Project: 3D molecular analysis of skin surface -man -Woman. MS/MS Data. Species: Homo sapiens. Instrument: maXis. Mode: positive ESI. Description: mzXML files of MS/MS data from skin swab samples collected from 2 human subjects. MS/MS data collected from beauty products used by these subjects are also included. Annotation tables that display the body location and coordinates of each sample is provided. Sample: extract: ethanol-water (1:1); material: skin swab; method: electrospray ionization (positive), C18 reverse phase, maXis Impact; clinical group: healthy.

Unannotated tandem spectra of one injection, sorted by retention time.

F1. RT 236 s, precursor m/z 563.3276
# peak_mz|Abundance %
124.083|25.8
151.077|25.8
177.112|100.0
199.122|42.8
221.137|59.4
243.150|51.1
265.163|75.1
287.174|37.5
323.098|36.3
385.132|29.2
387.136|43.2
430.247|26.2
560.658|32.3
563.321|41.9

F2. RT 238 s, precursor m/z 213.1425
# peak_mz|Abundance %
80.967|17.3
109.096|12.7
119.002|15.6
141.096|15.6
142.985|13.9
174.989|19.4
175.153|16.0
176.152|17.7
195.994|16.5
199.970|16.5
207.033|16.0
211.093|19.0
211.133|15.2
213.145|100.0

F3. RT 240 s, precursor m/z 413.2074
# peak_mz|Abundance %
141.090|20.5
149.097|25.3
152.038|28.8
175.066|19.7
191.066|22.3
249.145|19.7
259.164|21.8
271.097|21.4
293.014|22.3
350.149|20.1
401.024|26.6
411.201|39.7
411.338|31.4
413.211|100.0

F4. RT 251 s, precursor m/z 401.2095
# peak_mz|Abundance %
151.041|32.5
175.095|36.5
195.078|37.3
196.036|32.5
209.151|37.3
213.112|51.6
229.104|42.1
229.137|46.8
241.144|46.0
244.157|35.7
304.158|34.1
362.094|42.1
383.151|34.9
401.208|100.0

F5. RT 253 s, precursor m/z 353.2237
# peak_mz|Abundance %
103.913|25.3
127.924|23.7
143.912|26.3
151.075|23.2
173.115|22.1
218.176|47.9
234.037|24.7
284.214|25.3
285.161|21.6
290.187|23.2
333.207|21.6
351.178|41.1
351.218|100.0
351.282|22.6

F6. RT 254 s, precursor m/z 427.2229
# peak_mz|Abundance %
106.844|22.4
109.082|25.2
131.058|22.9
137.063|22.4
179.008|27.6
210.091|25.2
259.920|28.0
273.103|22.0
365.742|23.4
367.156|26.2
387.710|24.8
409.253|22.4
425.119|22.0
425.249|100.0

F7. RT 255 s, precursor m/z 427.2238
# peak_mz|Abundance %
113.935|8.1
159.071|7.9
161.094|7.9
188.104|7.5
245.973|7.3
269.170|7.1
270.036|7.0
279.244|8.1
363.170|7.0
370.205|7.8
371.235|8.6
399.141|7.5
425.252|22.5
427.229|100.0

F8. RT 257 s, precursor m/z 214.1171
# peak_mz|Abundance %
95.875|10.2
99.040|11.7
103.891|10.5
111.040|13.8
130.010|12.8
151.111|9.2
176.990|10.5
179.080|9.2
195.137|10.5
204.034|11.2
212.077|9.4
214.121|100.0

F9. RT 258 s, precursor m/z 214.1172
# peak_mz|Abundance %
106.072|10.0
131.081|3.8
140.045|11.6
170.971|10.0
172.179|10.2
172.819|4.6
192.927|11.6
204.083|14.8
214.120|100.0

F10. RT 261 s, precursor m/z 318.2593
# peak_mz|Abundance %
161.968|20.8
177.091|23.3
183.081|27.2
199.170|66.8
200.170|35.6
206.858|24.8
236.106|24.3
245.163|20.8
247.070|28.2
257.146|24.8
298.105|21.3
315.224|20.3
316.227|43.6
318.262|100.0

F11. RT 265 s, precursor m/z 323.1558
# peak_mz|Abundance %
115.034|28.5
153.085|25.5
155.177|26.7
161.101|30.3
177.168|27.9
187.139|31.5
195.101|29.1
224.113|33.9
226.153|29.7
236.137|35.2
265.141|26.0
285.281|100.0
294.682|37.0
300.256|33.9

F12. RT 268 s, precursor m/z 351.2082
# peak_mz|Abundance %
119.091|41.7
176.068|40.7
189.072|55.6
212.933|45.4
227.129|51.8
237.159|42.6
277.216|36.1
284.134|36.1
285.995|34.3
286.072|36.1
291.171|41.7
315.277|44.4
349.155|33.3
349.195|100.0

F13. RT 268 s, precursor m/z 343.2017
# peak_mz|Abundance %
107.044|69.8
152.114|65.1
169.075|69.8
184.127|68.2
186.889|76.2
196.111|100.0
225.163|61.9
230.045|87.3
245.194|74.6
247.170|61.9
277.222|63.5
312.137|79.3
321.966|65.1
326.183|74.6

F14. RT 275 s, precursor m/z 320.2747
# peak_mz|Abundance %
139.020|56.3
176.041|47.5
195.028|68.7
207.004|46.3
226.063|60.0
226.899|60.0
237.223|50.0
249.211|56.3
255.076|57.5
261.109|56.3
275.139|55.0
301.955|62.5
302.270|100.0
303.269|53.8

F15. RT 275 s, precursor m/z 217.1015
# peak_mz|Abundance %
126.826|70.6
128.989|31.4
155.105|60.8
174.934|86.3
174.987|54.9
175.042|68.6
187.126|100.0
197.163|72.6
198.111|64.7
199.121|66.6
215.058|86.3

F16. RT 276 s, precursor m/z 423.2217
# peak_mz|Abundance %
107.085|37.3
134.039|35.7
137.063|31.0
175.079|31.7
191.185|36.5
271.127|31.7
284.150|32.5
324.141|32.5
342.141|46.0
345.225|34.1
378.255|32.5
393.216|31.0
421.256|100.0
421.296|65.1

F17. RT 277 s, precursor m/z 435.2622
# peak_mz|Abundance %
123.045|52.8
137.063|47.2
165.090|46.3
177.123|49.1
301.972|50.9
356.158|49.1
371.059|49.1
371.205|43.5
385.167|55.5
397.164|50.9
417.262|100.0
418.258|43.5
433.220|53.7
433.252|81.4

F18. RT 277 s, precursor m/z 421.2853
# peak_mz|Abundance %
129.165|23.0
149.022|23.5
151.041|23.5
161.176|24.0
223.027|28.0
256.110|22.0
285.131|22.0
295.198|25.0
343.168|27.5
351.655|28.0
361.156|24.5
387.217|29.0
419.268|50.0
421.286|100.0

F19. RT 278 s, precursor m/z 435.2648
# peak_mz|Abundance %
187.134|16.1
245.110|15.7
273.149|15.7
295.137|21.5
341.327|15.3
347.120|15.7
354.849|19.3
363.436|18.6
377.249|18.2
389.232|28.1
396.280|18.2
432.218|19.7
433.254|68.3
435.271|100.0

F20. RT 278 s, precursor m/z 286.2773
# peak_mz|Abundance %
93.065|45.5
146.119|39.4
192.083|47.5
197.118|58.6
224.119|39.4
243.117|50.5
252.904|32.3
262.032|45.5
269.138|32.3
269.249|44.4
271.189|40.4
280.152|42.4
284.160|38.4
286.280|100.0

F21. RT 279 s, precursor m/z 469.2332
# peak_mz|Abundance %
116.070|63.0
137.058|72.6
169.057|64.4
181.059|58.9
259.167|57.5
323.142|60.3
334.141|58.9
337.390|60.3
347.232|57.5
354.133|69.9
453.223|67.1
467.144|68.5
467.242|100.0
467.665|57.5

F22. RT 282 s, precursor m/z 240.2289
# peak_mz|Abundance %
105.036|5.8
140.955|6.1
141.035|7.3
170.062|4.0
207.104|5.8
224.027|4.4
240.232|100.0

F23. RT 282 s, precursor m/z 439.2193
# peak_mz|Abundance %
157.102|74.2
219.136|77.6
279.204|75.9
289.926|74.2
303.104|70.7
322.888|67.3
332.183|100.0
379.971|79.3
396.153|77.6
397.148|67.3
436.190|67.3
437.245|94.8
437.292|74.2
437.338|69.0

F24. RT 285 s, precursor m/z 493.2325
# peak_mz|Abundance %
131.038|14.4
159.018|14.7
180.083|14.7
249.148|14.7
254.812|17.7
300.167|14.4
327.107|13.8
334.178|17.1
375.126|20.1
445.206|16.2
490.254|14.7
490.338|13.5
491.253|24.0
493.239|100.0

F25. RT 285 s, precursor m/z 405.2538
# peak_mz|Abundance %
99.048|83.1
125.098|84.8
145.103|78.0
220.059|71.2
249.158|69.5
279.124|93.2
307.147|100.0
315.126|94.9
320.187|88.1
337.186|72.9
343.168|78.0
343.725|71.2
368.106|69.5
403.204|69.5

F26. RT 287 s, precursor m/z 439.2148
# peak_mz|Abundance %
119.086|53.8
245.078|100.0
245.122|59.2
251.170|55.9
283.028|62.4
308.121|47.3
312.186|59.2
338.312|65.6
344.142|62.4
350.939|58.1
355.190|48.4
377.241|54.8
396.280|52.7
402.232|79.6

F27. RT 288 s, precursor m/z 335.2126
# peak_mz|Abundance %
118.930|15.6
139.111|14.9
143.089|16.3
164.965|19.2
169.072|18.1
190.096|14.2
269.164|19.5
275.165|21.3
277.176|14.9
296.132|16.7
315.217|15.2
333.162|20.6
333.208|41.8
335.215|100.0

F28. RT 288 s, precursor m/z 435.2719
# peak_mz|Abundance %
134.101|27.4
161.065|26.9
170.109|31.4
217.088|26.3
228.129|28.0
292.041|28.0
345.169|26.3
381.159|29.7
388.004|25.7
389.260|29.2
415.247|26.9
433.197|54.3
433.256|100.0
435.271|97.1

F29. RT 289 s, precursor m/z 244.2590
# peak_mz|Abundance %
109.102|75.4
119.080|96.2
165.132|88.6
179.139|66.0
183.097|100.0
184.108|50.9
186.957|67.9
192.141|94.3
205.008|67.9
205.130|86.8
210.818|37.7
212.144|79.2
226.180|62.2
227.172|86.8

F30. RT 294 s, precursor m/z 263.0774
# peak_mz|Abundance %
82.092|12.5
103.041|14.1
111.080|16.0
119.086|15.4
153.018|14.1
153.075|15.4
156.952|17.0
205.088|15.7
235.085|17.0
244.988|13.5
261.120|29.5
261.187|13.8
261.242|21.2
263.079|100.0
